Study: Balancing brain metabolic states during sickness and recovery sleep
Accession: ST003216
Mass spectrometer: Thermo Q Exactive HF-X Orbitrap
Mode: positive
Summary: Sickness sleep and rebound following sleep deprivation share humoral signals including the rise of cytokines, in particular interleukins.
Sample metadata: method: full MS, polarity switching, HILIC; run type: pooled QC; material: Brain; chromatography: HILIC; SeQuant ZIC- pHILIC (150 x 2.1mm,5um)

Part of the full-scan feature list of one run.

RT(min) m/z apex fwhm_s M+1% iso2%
9.73 630.0700 7.6e5 8 20 -
9.73 819.1234 7.0e5 7 24 -
9.73 156.0728 3.6e5 7 - -
9.73 131.0338 3.1e5 8 - -
9.75 277.1390 3.7e6 8 12 -
9.75 204.0865 3.0e6 8 8 -
9.75 249.0450 2.7e6 8 - -
9.75 186.0758 1.6e6 8 9 -
9.75 234.0248 6.6e5 8 - -
9.75 625.1142 6.3e5 8 - -
9.75 126.0548 5.4e5 12 - -
9.75 213.0398 4.2e5 9 - -
9.75 96.0443 4.1e5 9 - -
9.75 616.0446 3.5e5 6 - -
9.75 216.0142 3.4e5 8 - -
9.75 483.0448 3.2e5 6 - -
9.75 168.0654 2.6e5 8 - -
9.77 171.1126 3.9e6 11 - -
9.77 423.0782 3.0e6 7 - -
9.77 290.0199 1.5e6 8 - -
9.77 102.1276 1.4e6 78 - -
9.77 423.1301 9.6e5 7 - -
9.77 148.0715 6.3e5 9 - -
9.77 239.0312 4.8e5 8 - -
9.78 639.0713 2.3e6 6 13 -
9.78 384.1493 1.4e6 8 19 -
9.78 324.0585 1.3e6 8 11 -
9.78 282.1178 6.5e5 12 - -
9.78 240.1419 3.6e5 90 - -
9.78 198.0759 3.4e5 8 - -
9.80 450.0178 1.5e6 9 13 -
9.80 615.1535 1.1e6 8 21 -
9.80 560.0893 1.1e6 6 - -
9.80 112.0504 9.5e5 9 - -
9.80 241.0485 6.8e5 8 - -
9.80 603.9994 3.7e5 7 - -
9.82 855.0648 2.1e6 7 26 -
9.82 133.0799 1.1e6 4 - -
9.82 506.0133 9.0e5 8 - -
9.82 107.0073 5.3e5 8 - -
9.82 639.1231 5.0e5 12 25 -
9.84 194.0844 5.8e6 66 - -
9.84 122.0810 3.2e6 58 - -
9.84 124.0868 3.0e6 12 - -
9.84 776.0823 2.0e6 7 25 -
9.84 175.0824 1.3e6 9 - -
9.84 697.1003 1.1e6 6 - -
9.84 353.0614 1.0e6 7 - -
9.84 235.0921 9.2e5 11 - -
9.84 107.0085 4.1e5 9 - -
9.84 525.0177 2.8e5 4 - -
9.86 214.0906 4.5e6 88 8 -
9.86 136.0617 3.4e6 31 8 -
9.86 88.1120 1.1e6 94 - -
9.86 371.0356 5.9e5 9 - -
9.86 611.0109 3.4e5 6 - -
9.86 917.1013 2.6e5 6 - -
9.88 569.0549 5.6e6 7 15 -
9.88 710.0737 1.5e6 6 19 -
9.88 250.0930 1.2e6 8 - -
9.88 298.0963 6.3e5 10 - -
9.88 550.0393 3.9e5 6 - -
9.88 184.0693 3.3e5 10 - -
9.88 186.0775 2.6e5 11 - -
9.90 118.0790 1.9e6 37 - -
9.90 631.0913 1.3e6 4 - -
9.90 353.1135 1.0e6 7 - -
9.90 220.0035 9.8e5 8 - -
9.90 343.0115 7.2e5 4 - -
9.90 214.0989 6.9e5 55 - -
9.90 466.0200 5.6e5 4 - -
9.90 278.1242 5.3e5 10 - -
9.90 271.1049 4.7e5 9 - -
9.90 180.0865 4.3e5 9 - -
9.90 851.0929 3.8e5 4 - -
9.92 459.0087 4.5e5 10 - -
9.93 424.0638 4.6e6 7 6 -
9.93 565.0828 1.1e6 6 - -
9.93 589.0283 7.7e5 6 - -
9.93 422.9777 6.5e5 6 - -
9.93 212.1191 5.5e5 24 - -
9.93 184.0791 2.6e5 22 - -
9.95 124.0869 2.9e6 8 - -
9.95 545.9863 1.9e6 6 - -
9.95 247.1286 1.4e6 8 15 -
9.95 305.0269 7.0e5 9 - -
9.95 448.0095 4.9e5 4 - -
9.95 299.9694 4.1e5 6 - -
9.95 687.0052 3.8e5 4 - -
9.95 221.0766 3.8e5 12 - -
9.95 643.9633 3.2e5 4 - -
9.97 98.9841 5.4e6 3 - -
9.97 143.0296 1.7e6 11 - -
9.97 164.0082 1.3e6 12 - -
9.97 142.0400 6.4e5 8 - -
9.97 379.9357 6.2e5 15 - -
9.97 142.0291 5.3e5 11 17 -
9.97 482.9546 3.1e5 6 - -
9.97 142.0136 2.8e5 7 - -
9.97 372.0448 2.7e5 16 - -
9.99 502.9441 3.0e6 7 5 -
9.99 317.9898 1.1e6 13 - -
9.99 144.9820 9.5e5 106 - -
9.99 240.0030 2.6e5 10 - -
10.01 459.9019 5.2e6 10 6 3
10.01 443.9422 4.2e5 11 - -
10.01 481.8839 3.8e5 13 - -
10.03 212.0891 6.7e5 35 - -
10.03 465.0774 5.8e5 9 - -
10.03 294.9376 3.1e5 9 - -
10.03 439.9120 3.0e5 15 - -
10.05 140.0106 4.4e6 7 - -
10.05 112.0504 2.4e6 8 - -
10.05 335.0731 1.4e6 8 10 -
10.05 181.0705 5.0e5 8 - -
10.05 248.0873 3.8e5 11 - -
10.05 422.0352 2.9e5 7 - -
10.05 679.8008 2.6e5 10 - -
10.07 338.0758 3.0e6 8 9 -
10.07 116.0106 2.3e6 8 - -
10.07 124.0967 2.2e6 84 - -
10.07 81.0334 1.9e6 8 - -
10.07 97.0283 1.7e6 9 - -
10.07 400.9000 1.2e6 10 - -
10.07 127.0389 6.5e5 10 - -
10.07 74.0599 5.9e5 111 - -
10.07 85.0283 3.6e5 9 - -
10.07 636.7590 3.4e5 10 - -
10.07 89.0596 3.2e5 69 - -
10.07 111.0803 3.2e5 86 - -
10.08 274.9477 9.1e5 12 - -
10.08 120.9660 4.2e5 12 - -
10.08 399.9038 4.0e5 10 - -
10.08 620.7992 2.6e5 8 - -
10.10 514.8366 3.9e5 11 - -
10.10 400.9694 3.4e5 8 - -
10.10 556.7926 3.2e5 9 - -
10.12 203.0524 3.4e6 9 4 -
10.12 336.8935 2.0e6 13 - -
10.12 137.0140 1.3e6 10 - -
10.12 438.8418 6.4e5 9 - -
10.12 494.8467 5.7e5 10 - -
10.12 433.8862 5.1e5 11 - -
10.12 383.1154 4.9e5 9 - -
10.12 414.8831 3.3e5 11 - -
10.12 599.8346 2.9e5 12 - -
10.12 353.9200 2.6e5 15 - -
10.14 171.1126 3.6e6 44 - -
10.14 124.0868 2.7e6 15 - -
10.14 437.1329 1.3e6 8 15 -
10.14 216.0864 1.1e6 8 - -
10.14 285.1205 1.0e6 16 - -
10.14 244.0789 5.9e5 11 - -
10.14 316.9036 5.0e5 29 - -
10.14 382.9588 3.8e5 8 - -
10.14 155.1065 3.5e5 88 - -
10.14 654.7695 3.3e5 10 - -
10.14 141.0211 3.3e5 11 - -
10.14 540.8328 2.9e5 9 - -
10.14 205.0817 2.7e5 9 - -
10.16 147.0763 5.1e6 35 - -
10.16 261.0366 6.9e5 9 - -
10.16 402.0554 6.1e5 8 - -
10.18 109.0283 2.5e6 12 5 -
10.18 144.1018 2.2e6 4 7 -
10.18 256.9273 1.1e6 21 - -
10.18 283.0184 8.9e5 9 - -
10.18 278.0631 8.2e5 8 - -
10.18 310.9706 2.8e5 17 - -
10.20 212.1007 5.6e5 18 - -
10.20 482.1971 3.2e5 9 - -
10.20 245.9916 3.1e5 16 - -
10.20 319.9818 2.6e5 17 - -
10.22 562.1540 1.1e6 10 21 -
10.22 84.0807 3.2e5 8 - -
10.23 588.0859 3.7e5 8 - -
10.23 116.1068 3.3e5 16 - -
10.25 484.1158 5.3e5 8 - -
10.25 219.1336 4.3e5 8 - -
10.27 268.1021 1.2e6 9 10 -
10.27 346.0403 1.0e6 8 12 -
10.27 623.0305 4.1e5 9 - -
10.27 469.0488 3.8e5 9 - -
10.29 223.0744 5.2e6 10 6 3
10.31 88.0214 3.1e5 10 - -
10.33 191.0660 1.0e6 10 - -
10.35 219.0050 1.2e6 8 - -
10.35 261.0365 7.6e5 8 - -
10.35 237.0154 7.1e5 8 - -
10.37 243.0260 1.5e6 11 6 -
10.37 273.0364 4.5e5 12 - -
10.37 313.0287 4.3e5 8 - -
10.38 303.0469 1.7e6 8 7 -
10.38 176.9614 1.4e6 24 - -
10.38 343.0393 2.9e5 9 - -
10.42 114.0661 4.4e6 24 - -
10.42 122.0810 3.5e6 32 - -
10.42 124.0868 2.9e6 10 - -
10.42 124.0967 2.3e6 23 - -
10.42 97.0283 9.9e5 6 - -
